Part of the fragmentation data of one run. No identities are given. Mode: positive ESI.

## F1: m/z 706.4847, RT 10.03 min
Mass       abundance
706.482    100
704.505    5
704.836    3
247.829    2
117.092    2
467.310    2
525.851    2
447.297    1
306.205    1
233.176    1
286.857    1
438.288    1
679.458    1
704.004    1

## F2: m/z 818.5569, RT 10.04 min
Mass       abundance
818.552    100
770.199    16
814.223    15
814.879    11
816.558    9
816.900    9
799.209    9
769.855    8
815.551    8
117.090    7
490.799    7
814.568    7
664.948    7
685.442    7

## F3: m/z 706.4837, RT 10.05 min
Mass       abundance
706.484    100
704.499    4
679.461    2
704.832    2
505.331    2
99.080     2
438.289    2
117.090    2
447.295    1
563.374    1
331.234    1
267.178    1
496.330    1
467.808    1

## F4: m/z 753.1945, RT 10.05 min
Mass       abundance
749.838    100
750.181    83
750.513    66
753.197    54
751.175    49
749.536    43
749.492    34
679.458    33
686.439    32
751.506    29
175.135    29
721.146    27
706.832    25
233.165    24

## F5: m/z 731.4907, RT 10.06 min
Mass       abundance
686.441    100
687.447    77
706.495    45
706.148    42
706.821    35
688.451    24
692.916    17
707.150    15
607.388    14
687.390    13
157.113    12
721.476    11
729.418    11
707.818    11

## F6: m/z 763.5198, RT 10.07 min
Mass       abundance
101.070    100
706.481    70
706.151    69
707.152    32
706.819    29
760.171    14
759.851    11
740.508    10
504.325    8
760.507    8
115.074    8
157.121    7
186.120    7
273.185    7

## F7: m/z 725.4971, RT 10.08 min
Mass       abundance
685.434    100
686.439    38
721.828    15
725.491    10
687.443    9
663.459    9
721.497    7
722.166    7
664.460    6
706.151    6
551.326    5
495.265    5
706.488    4
722.498    4

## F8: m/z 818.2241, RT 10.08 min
Mass       abundance
818.224    100
153.138    17
816.563    13
754.848    12
815.549    10
706.495    10
647.529    8
685.422    7
814.209    7
804.799    7
769.521    7
81.030     6
810.926    5
154.143    5

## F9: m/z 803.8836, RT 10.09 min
Mass       abundance
803.876    100
800.210    12
755.177    10
799.876    10
801.878    9
802.217    9
801.581    7
800.560    6
706.140    5
801.241    5
206.138    5
339.885    4
101.096    4
745.526    4

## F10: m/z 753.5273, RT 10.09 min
Mass       abundance
749.836    100
750.502    69
753.527    59
750.183    50
233.176    34
751.521    29
554.869    27
389.249    26
749.518    26
482.828    24
750.837    23
409.273    23
679.474    23
175.130    22

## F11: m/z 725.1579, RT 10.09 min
Mass       abundance
685.433    100
721.492    40
725.159    36
686.434    31
721.826    23
721.160    17
722.159    10
663.445    9
706.494    8
706.153    8
722.485    6
706.818    5
687.451    5
723.516    3

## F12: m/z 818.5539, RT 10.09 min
Mass       abundance
818.553    100
816.905    15
816.565    9
755.184    6
99.081     6
815.569    5
686.439    5
505.340    5
764.866    5
359.910    5
264.184    4
575.861    4
706.820    4
719.138    4

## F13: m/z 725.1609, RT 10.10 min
Mass       abundance
685.437    100
721.489    73
725.169    58
686.441    51
721.161    31
721.833    20
706.818    20
706.490    17
706.149    17
687.438    15
722.164    15
663.463    12
721.977    11
664.459    9

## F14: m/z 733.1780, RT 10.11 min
Mass       abundance
730.488    100
117.089    60
547.359    58
467.310    58
496.329    53
730.159    49
730.826    46
247.830    46
351.226    45
331.205    43
706.816    41
731.506    38
525.357    37
325.222    34

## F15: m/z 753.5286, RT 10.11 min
Mass       abundance
753.539    100
750.846    85
750.168    57
749.850    49
447.294    39
750.511    38
424.271    28
706.483    28
749.495    28
706.141    28
438.289    27
709.467    27
296.861    26
711.464    26

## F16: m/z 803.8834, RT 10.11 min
Mass       abundance
803.877    100
802.245    7
101.098    6
754.849    6
800.572    6
801.882    6
175.132    5
755.510    5
706.147    5
755.178    5
799.553    5
396.368    5
233.165    5
800.064    5

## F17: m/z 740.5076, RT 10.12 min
Mass       abundance
740.506    100
738.516    5
738.859    3
267.178    2
117.089    2
115.075    2
215.147    2
737.494    2
487.317    1
679.471    1
305.870    1
339.895    1
525.352    1
175.134    1

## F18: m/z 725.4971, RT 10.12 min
Mass       abundance
725.494    100
685.436    94
721.490    28
686.440    23
706.484    23
706.161    17
721.827    16
722.159    12
723.517    12
722.825    10
722.496    8
687.439    8
664.462    7
447.296    6

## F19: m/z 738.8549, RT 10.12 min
Mass       abundance
735.503    100
738.846    98
735.832    88
267.178    87
175.136    70
736.726    67
563.374    65
460.300    61
736.492    58
273.185    55
215.147    49
117.090    48
99.078     42
564.385    40

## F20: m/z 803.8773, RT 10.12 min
Mass       abundance
803.880    100
802.235    11
801.892    9
233.173    8
754.835    7
800.564    7
755.508    6
301.143    6
117.094    6
755.190    6
438.304    5
437.782    5
799.190    5
175.131    5

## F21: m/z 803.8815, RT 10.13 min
Mass       abundance
803.882    100
802.221    14
801.885    7
754.846    5
253.846    5
273.187    5
800.198    4
175.135    4
562.853    4
669.681    4
755.515    4
800.877    4
779.847    4
505.335    4

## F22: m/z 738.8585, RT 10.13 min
Mass       abundance
735.832    100
737.181    53
735.506    40
736.517    39
447.295    37
738.858    35
736.159    31
117.090    28
313.203    24
438.787    23
234.177    22
679.466    22
467.807    21
195.143    20

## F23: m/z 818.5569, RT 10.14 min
Mass       abundance
818.559    100
816.568    15
816.900    8
706.478    7
99.080     7
740.832    6
755.165    5
815.616    4
769.530    4
101.096    4
577.396    4
364.240    3
576.389    3
815.015    3

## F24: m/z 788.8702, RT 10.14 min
Mass       abundance
788.871    100
784.862    30
740.506    18
787.219    17
785.209    13
784.539    9
124.086    8
774.533    8
296.193    8
737.509    8
785.589    8
389.241    7
785.528    7
785.764    7

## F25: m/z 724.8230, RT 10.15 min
Mass       abundance
724.824    100
721.492    47
721.160    47
685.437    44
686.436    27
720.822    16
706.479    16
723.165    12
325.217    10
389.242    10
722.173    10
722.485    10
721.823    9
81.029     9

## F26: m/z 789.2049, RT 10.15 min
Mass       abundance
789.204    100
784.869    13
787.225    13
785.187    11
787.550    11
117.088    9
740.166    8
680.489    7
524.847    6
447.294    6
778.990    6
235.156    6
319.234    6
785.896    6

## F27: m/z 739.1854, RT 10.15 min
Mass       abundance
736.165    100
735.824    77
737.504    72
739.195    62
371.243    61
175.135    55
661.445    50
736.500    49
525.354    48
735.210    44
273.190    41
431.284    41
547.357    34
735.497    34

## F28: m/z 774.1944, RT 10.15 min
Mass       abundance
770.187    100
774.193    84
770.532    56
770.855    31
769.860    20
771.194    17
754.846    16
755.852    13
771.545    12
771.241    10
157.122    9
99.078     9
117.090    8
755.516    8

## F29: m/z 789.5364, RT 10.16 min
Mass       abundance
789.535    100
787.897    16
175.132    8
787.202    6
399.257    6
740.165    6
123.042    5
740.499    5
124.085    5
786.532    5
331.225    5
786.203    5
272.189    5
621.423    5

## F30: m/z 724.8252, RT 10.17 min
Mass       abundance
724.826    100
721.157    41
685.445    22
721.502    16
686.435    14
721.829    14
722.223    11
720.831    10
505.339    8
722.161    8
722.486    8
438.786    7
380.248    7
305.871    7
